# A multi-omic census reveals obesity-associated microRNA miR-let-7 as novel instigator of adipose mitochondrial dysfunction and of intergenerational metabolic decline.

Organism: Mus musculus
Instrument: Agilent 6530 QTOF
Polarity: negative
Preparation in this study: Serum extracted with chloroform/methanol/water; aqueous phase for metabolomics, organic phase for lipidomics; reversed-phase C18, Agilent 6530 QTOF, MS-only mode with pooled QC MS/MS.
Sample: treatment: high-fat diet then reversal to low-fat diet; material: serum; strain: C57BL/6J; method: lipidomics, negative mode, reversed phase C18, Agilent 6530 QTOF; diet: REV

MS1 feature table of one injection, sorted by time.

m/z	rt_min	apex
292.021	2.26	1.2e3
155.004	2.27	1.7e3
456.996	2.27	1.6e3
375.184	2.27	1.3e3
430.160	2.27	1.1e3
413.197	2.28	1.2e3
197.963	2.29	2.4e3
155.001	2.29	1.8e3
523.230	2.30	1.9e3
511.360	2.30	1.7e3
195.081	2.30	1.3e3
441.230	2.30	3.4e3
376.101	2.30	2.0e3
454.119	2.30	1.6e3
374.993	2.31	2.6e3
253.032	2.31	1.4e3
146.972	2.32	1.4e3
209.004	2.32	1.4e3
305.212	2.32	1.2e3
138.020	2.33	1.9e3
422.142	2.33	1.7e3
130.946	2.33	1.3e3
555.336	2.33	1.2e3
300.010	2.34	1.3e3
421.157	2.35	3.4e3
621.000	2.35	1.4e3
219.002	2.35	1.1e3
373.014	2.35	1.1e3
423.153	2.35	1.8e3
265.213	2.37	1.6e3
195.086	2.37	1.5e3
597.396	2.39	2.0e3
151.001	2.39	1.5e3
283.035	2.39	1.3e3
311.172	2.40	2.0e3
585.347	2.40	1.1e3
553.421	2.40	1.2e3
171.098	2.40	1.2e3
403.205	2.41	2.1e3
640.404	2.41	1.3e3
321.205	2.42	3.4e3
805.629	2.42	1.8e3
739.219	2.42	1.7e3
395.241	2.42	1.6e3
969.633	2.42	1.4e3
963.616	2.42	1.2e3
403.122	2.42	1.2e3
769.415	2.43	3.3e3
311.173	2.43	2.8e3
325.216	2.43	2.6e3
1174.220	2.43	2.0e3
605.409	2.43	2.0e3
393.179	2.43	1.3e3
1045.624	2.43	1.2e3
630.320	2.43	1.1e3
733.202	2.43	1.1e3
525.252	2.43	1.1e3
577.317	2.44	3.4e3
775.433	2.44	3.1e3
353.202	2.44	2.9e3
412.209	2.44	2.8e3
851.419	2.44	2.6e3
887.631	2.44	1.9e3
352.206	2.44	1.7e3
857.437	2.44	1.6e3
420.205	2.44	1.4e3
905.524	2.44	1.3e3
881.615	2.44	1.3e3
933.423	2.44	1.3e3
595.343	2.44	1.2e3
563.287	2.44	1.2e3
953.597	2.44	1.1e3
569.200	2.44	1.1e3
433.200	2.45	2.4e3
349.207	2.45	2.3e3
523.258	2.45	2.0e3
594.347	2.45	1.8e3
447.230	2.45	1.7e3
395.236	2.45	1.7e3
609.506	2.45	1.5e3
477.239	2.45	1.4e3
485.209	2.45	1.4e3
515.203	2.45	1.2e3
823.512	2.45	1.9e3
305.215	2.45	1.8e3
291.201	2.45	1.5e3
533.293	2.45	1.4e3
806.439	2.45	1.4e3
629.312	2.46	3.0e3
471.196	2.46	2.7e3
639.402	2.46	2.3e3
663.232	2.46	2.2e3
601.278	2.46	1.8e3
553.198	2.46	1.5e3
375.183	2.46	1.3e3
651.201	2.46	1.1e3
466.480	2.47	1.7e3
821.222	2.48	1.7e3
435.197	2.48	1.2e3
209.005	2.49	1.1e3
171.098	2.49	1.4e3
441.250	2.50	1.4e3
234.977	2.51	1.5e3
219.006	2.51	1.2e3
464.313	2.51	1.1e3
655.420	2.52	2.5e3
482.151	2.52	1.1e3
269.246	2.53	1.4e3
266.150	2.53	1.2e3
520.907	2.53	1.1e3
217.122	2.54	2.0e3
283.035	2.54	1.4e3
101.002	2.54	1.8e3
181.071	2.54	1.6e3
311.171	2.55	1.9e3
155.005	2.56	1.5e3
475.213	2.56	1.3e3
225.005	2.57	2.0e3
179.056	2.57	1.5e3
300.006	2.58	1.3e3
538.994	2.59	1.6e3
444.334	2.59	1.3e3
113.072	2.59	2.7e3
307.228	2.59	1.4e3
445.326	2.60	1.4e3
309.177	2.61	3.3e3
216.936	2.61	1.4e3
541.320	2.61	1.1e3
475.209	2.62	1.8e3
155.003	2.62	1.5e3
291.205	2.62	1.4e3
549.322	2.62	1.4e3
373.010	2.62	1.3e3
405.224	2.62	1.2e3
219.004	2.62	1.1e3
397.227	2.63	2.2e3
588.332	2.63	1.1e3
323.221	2.64	2.8e3
551.033	2.64	1.7e3
306.027	2.64	1.6e3
620.999	2.64	1.3e3
448.176	2.64	1.2e3
627.017	2.64	2.0e3
146.973	2.64	1.3e3
218.933	2.65	1.3e3
209.005	2.65	1.1e3
752.510	2.66	1.5e3
121.029	2.66	1.4e3
195.082	2.66	1.3e3
381.231	2.67	1.4e3
101.934	2.67	1.2e3
401.132	2.67	1.2e3
277.206	2.69	2.1e3
309.178	2.69	3.2e3
561.326	2.69	2.0e3
671.267	2.69	1.9e3
217.122	2.69	1.9e3
417.318	2.69	1.1e3
337.224	2.70	2.0e3
291.200	2.71	2.2e3
734.501	2.71	2.2e3
423.149	2.71	1.7e3
233.028	2.71	1.5e3
130.944	2.71	1.3e3
709.020	2.71	1.2e3
159.977	2.72	2.7e3
367.285	2.72	1.4e3
225.004	2.73	2.0e3
305.221	2.73	2.0e3
158.938	2.73	1.4e3
803.523	2.73	1.3e3
956.976	2.73	1.1e3
422.144	2.73	1.6e3
155.006	2.74	1.5e3
225.008	2.74	1.5e3
475.209	2.74	1.2e3
778.525	2.75	1.5e3
523.361	2.75	1.4e3
773.482	2.75	1.2e3
497.290	2.76	1.3e3
325.188	2.76	1.2e3
683.231	2.77	3.3e3
689.248	2.77	2.2e3
375.215	2.77	2.0e3
765.233	2.77	1.4e3
1200.234	2.78	2.8e3
883.676	2.78	2.4e3
459.215	2.78	2.4e3
903.452	2.78	1.8e3
319.232	2.78	1.3e3
848.526	2.78	1.3e3
909.467	2.78	1.3e3
579.217	2.78	1.3e3
1047.680	2.78	1.2e3
433.332	2.78	1.2e3
421.251	2.78	2.5e3
347.220	2.78	2.5e3
657.439	2.78	2.0e3
965.678	2.78	1.9e3
473.262	2.78	1.8e3
740.494	2.78	1.7e3
679.440	2.78	1.5e3
253.033	2.78	1.5e3
419.218	2.78	1.4e3
511.224	2.78	1.4e3
827.467	2.79	3.1e3
497.210	2.79	2.8e3
620.368	2.79	2.0e3
931.676	2.79	2.0e3
875.469	2.79	1.7e3
567.224	2.79	1.6e3
531.347	2.79	1.6e3
423.345	2.79	1.5e3
395.222	2.79	1.5e3
900.525	2.79	1.5e3
823.509	2.79	1.3e3
655.245	2.79	1.3e3
574.244	2.79	1.3e3
621.361	2.79	1.3e3
115.040	2.79	1.1e3
412.212	2.80	3.0e3
415.301	2.80	2.2e3
1038.738	2.80	2.0e3
759.460	2.80	1.8e3
1013.676	2.80	1.8e3
362.393	2.80	1.6e3
425.220	2.80	1.5e3
541.215	2.80	1.3e3
787.451	2.80	1.3e3
848.531	2.80	1.2e3
845.453	2.80	1.2e3
735.460	2.81	3.3e3
485.223	2.81	2.0e3
469.258	2.81	1.9e3
851.468	2.81	1.6e3
907.672	2.81	1.5e3
179.058	2.81	1.4e3
416.217	2.81	1.3e3
817.469	2.81	1.3e3
692.417	2.81	1.3e3
989.676	2.81	1.2e3
1062.718	2.81	1.2e3
823.492	2.81	1.1e3
769.460	2.82	3.5e3
401.216	2.82	1.9e3
763.440	2.82	1.6e3
339.206	2.82	1.5e3
388.211	2.83	3.4e3
461.224	2.83	2.2e3
451.341	2.83	1.4e3
707.232	2.83	1.3e3
644.367	2.83	1.1e3
631.245	2.83	2.1e3
543.225	2.83	1.9e3
225.003	2.83	1.8e3
371.220	2.83	1.6e3
729.456	2.84	1.6e3
625.228	2.84	1.1e3
276.992	2.86	2.5e3
431.237	2.86	1.5e3
844.534	2.87	1.1e3
490.281	2.88	2.0e3
325.184	2.88	1.5e3
475.212	2.88	1.4e3
575.337	2.88	1.1e3
480.378	2.88	2.2e3
515.349	2.88	1.1e3
311.169	2.89	1.6e3
197.051	2.89	1.5e3
456.994	2.89	1.2e3
113.072	2.90	2.6e3
101.002	2.90	1.9e3
225.007	2.90	1.6e3
155.001	2.90	1.5e3
636.424	2.91	1.6e3
495.353	2.91	1.3e3
240.977	2.91	1.1e3
181.074	2.92	1.5e3
541.371	2.92	1.4e3
508.353	2.93	1.6e3
158.938	2.93	1.3e3
373.012	2.93	1.3e3
269.087	2.93	1.1e3
221.012	2.93	1.1e3
499.174	2.93	3.0e3
545.014	2.93	2.5e3
574.413	2.93	1.7e3
709.018	2.93	1.1e3
469.029	2.94	3.5e3
621.000	2.94	1.1e3
130.944	2.95	1.7e3
306.028	2.95	1.7e3
423.145	2.95	1.6e3
422.143	2.95	1.5e3
388.029	2.96	1.2e3
576.429	2.97	2.5e3
551.030	2.97	1.8e3
687.413	2.98	3.5e3
121.031	2.98	1.6e3
685.433	2.98	2.0e3
639.453	2.98	1.3e3
405.224	3.00	2.1e3
223.140	3.00	1.5e3
557.451	3.00	1.4e3
569.231	3.00	1.3e3
643.236	3.00	1.2e3
352.218	3.01	1.9e3
473.280	3.01	1.7e3
487.226	3.01	1.6e3
146.975	3.01	1.5e3
225.010	3.01	1.4e3
767.444	3.01	1.4e3
1019.458	3.01	1.2e3
653.212	3.01	1.2e3
341.265	3.01	1.2e3
771.469	3.01	1.2e3
313.192	3.02	3.5e3
517.217	3.02	2.5e3
422.221	3.02	2.3e3
607.463	3.02	2.1e3
479.254	3.02	2.0e3
277.187	3.02	1.9e3
179.056	3.02	1.8e3
415.307	3.02	1.7e3
430.159	3.02	1.6e3
735.464	3.02	1.5e3
675.461	3.02	1.5e3
403.124	3.02	1.4e3
618.451	3.02	1.4e3
1139.687	3.02	1.3e3
368.247	3.02	1.2e3
849.442	3.02	1.2e3
795.446	3.02	1.2e3
1051.668	3.02	3.5e3
975.680	3.02	3.3e3
969.666	3.02	3.2e3
596.370	3.02	3.1e3
397.244	3.02	3.1e3
887.661	3.02	2.7e3
422.134	3.02	2.3e3
493.256	3.02	2.2e3
1057.686	3.02	2.2e3
937.455	3.02	2.1e3
531.253	3.02	1.9e3
689.466	3.02	1.5e3
1133.671	3.02	1.4e3
417.223	3.02	1.3e3
1089.898	3.02	1.3e3
1247.884	3.02	1.1e3
297.085	3.02	1.1e3
861.469	3.03	3.4e3
323.220	3.03	2.9e3
449.249	3.03	2.5e3
597.367	3.03	2.1e3
441.255	3.03	1.7e3
943.472	3.03	1.7e3
713.439	3.03	1.7e3
495.356	3.03	1.6e3
319.240	3.03	1.5e3
315.190	3.03	1.5e3
571.221	3.03	1.4e3
283.037	3.03	1.3e3
559.201	3.03	1.3e3
455.109	3.03	1.3e3
146.972	3.03	1.1e3
341.111	3.04	3.3e3
473.210	3.04	3.2e3
1176.235	3.04	2.4e3
253.031	3.04	2.0e3
555.216	3.04	1.9e3
631.430	3.04	1.9e3
477.199	3.04	1.4e3
599.221	3.04	1.4e3
375.180	3.04	1.3e3
473.271	3.04	1.2e3
482.153	3.04	1.1e3
750.532	3.05	2.8e3
224.025	3.05	2.8e3
306.027	3.05	2.2e3
487.231	3.05	1.6e3
493.348	3.05	1.4e3
377.093	3.05	1.2e3
613.256	3.05	1.1e3
741.234	3.06	1.9e3
447.347	3.06	1.6e3
823.236	3.06	1.5e3
583.464	3.07	1.9e3
340.125	3.07	1.6e3
445.333	3.07	1.2e3
665.466	3.07	1.7e3
751.534	3.07	1.6e3
423.142	3.07	1.1e3
239.096	3.08	2.0e3
747.249	3.08	1.8e3
358.997	3.08	1.7e3
209.005	3.08	1.3e3
819.522	3.08	1.2e3
317.249	3.08	1.2e3
551.257	3.08	1.1e3
641.419	3.09	2.8e3
